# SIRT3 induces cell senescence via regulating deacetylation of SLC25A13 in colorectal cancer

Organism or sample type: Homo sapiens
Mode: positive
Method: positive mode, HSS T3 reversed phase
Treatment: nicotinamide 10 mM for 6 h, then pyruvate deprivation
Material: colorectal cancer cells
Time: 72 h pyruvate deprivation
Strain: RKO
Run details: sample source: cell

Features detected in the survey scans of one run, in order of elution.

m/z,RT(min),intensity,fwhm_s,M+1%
98.0965,7.48,1.6e6,128,-
140.0700,7.48,6.0e5,10,-
114.0660,7.50,3.0e6,368,-
115.0751,7.50,5.7e5,7,-
211.2048,7.50,3.8e5,253,-
161.0955,7.50,3.1e5,112,-
127.1114,7.51,7.7e5,257,-
99.0442,7.53,2.2e6,126,8
137.0705,7.53,8.9e5,21,-
113.0596,7.55,6.8e5,37,-
129.1270,7.55,5.1e5,271,-
103.0754,7.56,1.8e6,117,-
221.1527,7.56,7.0e5,260,-
87.0807,7.57,3.7e6,116,7
137.1320,7.57,3.3e6,128,-
148.0599,7.57,1.2e6,20,-
76.0478,7.57,8.9e5,116,-
223.0627,7.59,1.7e6,254,-
140.0700,7.59,6.0e5,6,-
98.9843,7.62,3.1e6,34,-
84.0789,7.64,3.6e5,7,-
371.0995,7.65,8.8e5,367,-
115.0751,7.65,5.6e5,12,-
297.0811,7.65,5.2e5,78,-
366.1313,7.65,4.9e5,17,-
132.0764,7.67,2.8e6,12,-
103.1118,7.67,5.3e5,114,-
160.0751,7.67,5.0e5,19,-
131.9294,7.69,4.5e5,5,-
192.9787,7.69,4.1e5,5,-
151.1112,7.69,3.1e5,256,-
149.9398,7.71,5.2e5,5,-
114.0732,7.74,1.7e6,129,-
100.0839,7.74,9.1e5,381,-
91.0392,7.74,8.9e5,142,-
143.0810,7.74,5.7e5,34,-
164.0336,7.74,3.5e5,78,-
380.1104,7.76,3.7e6,21,15
107.0491,7.76,2.1e6,141,-
199.1684,7.76,1.7e6,405,-
95.0857,7.76,1.3e6,382,-
116.1149,7.76,1.2e6,276,-
117.0908,7.76,1.2e6,252,-
102.0995,7.76,5.1e5,180,-
97.1013,7.77,9.4e5,292,-
146.9607,7.77,8.4e5,229,-
121.1221,7.78,1.8e6,156,-
85.0651,7.78,1.8e6,118,-
111.1167,7.78,1.1e6,396,-
135.0800,7.78,5.6e5,302,-
115.0750,7.80,5.1e5,4,-
331.2827,7.80,3.9e5,91,-
369.3498,7.81,5.2e5,254,-
160.1074,7.83,2.2e6,26,-
142.0970,7.83,8.4e5,21,-
139.1112,7.86,5.8e5,292,-
158.9607,7.88,4.8e6,206,-
103.0390,7.88,2.5e6,118,-
139.0384,7.88,7.0e5,37,-
185.9840,7.88,3.2e5,93,-
115.0752,7.89,5.0e5,12,-
125.0958,7.89,4.8e5,256,-
175.9760,7.89,4.3e5,209,-
101.0598,7.91,1.8e6,114,-
391.2823,7.91,5.6e5,270,-
85.0287,7.92,2.9e6,128,-
143.0334,7.92,2.5e6,124,-
163.9396,7.92,1.1e6,13,-
608.0858,7.94,6.8e5,5,-
128.9504,7.95,2.3e6,117,-
201.0074,7.95,2.0e6,117,-
186.9555,7.95,1.9e6,22,-
176.9712,7.95,1.2e6,210,-
405.0076,7.95,7.2e5,4,-
219.0179,7.95,7.1e5,116,-
265.2514,7.95,3.2e5,116,-
388.1078,7.98,1.3e6,4,70
440.1313,7.98,6.0e5,3,-
126.0658,7.98,4.3e5,4,-
373.1026,7.99,5.2e6,3,31
136.0613,7.99,4.6e6,6,-
362.0999,7.99,4.6e6,4,-
356.1183,7.99,4.4e6,4,-
135.0297,7.99,3.7e6,3,-
110.0348,7.99,3.7e6,4,-
307.0817,7.99,3.5e6,5,22
238.0828,7.99,3.2e6,3,-
371.6028,7.99,3.2e6,4,-
466.1107,7.99,3.0e6,4,14
222.1115,7.99,2.9e6,4,11
119.0350,7.99,2.7e6,4,-
278.6115,7.99,2.6e6,3,-
251.6153,7.99,2.5e6,4,-
343.0924,7.99,2.3e6,4,-
342.1645,7.99,2.1e6,4,-
270.0838,7.99,1.9e6,4,-
314.1697,7.99,1.8e6,3,-
375.1127,7.99,1.8e6,3,-
335.0947,7.99,1.8e6,4,-
341.1800,7.99,1.7e6,3,-
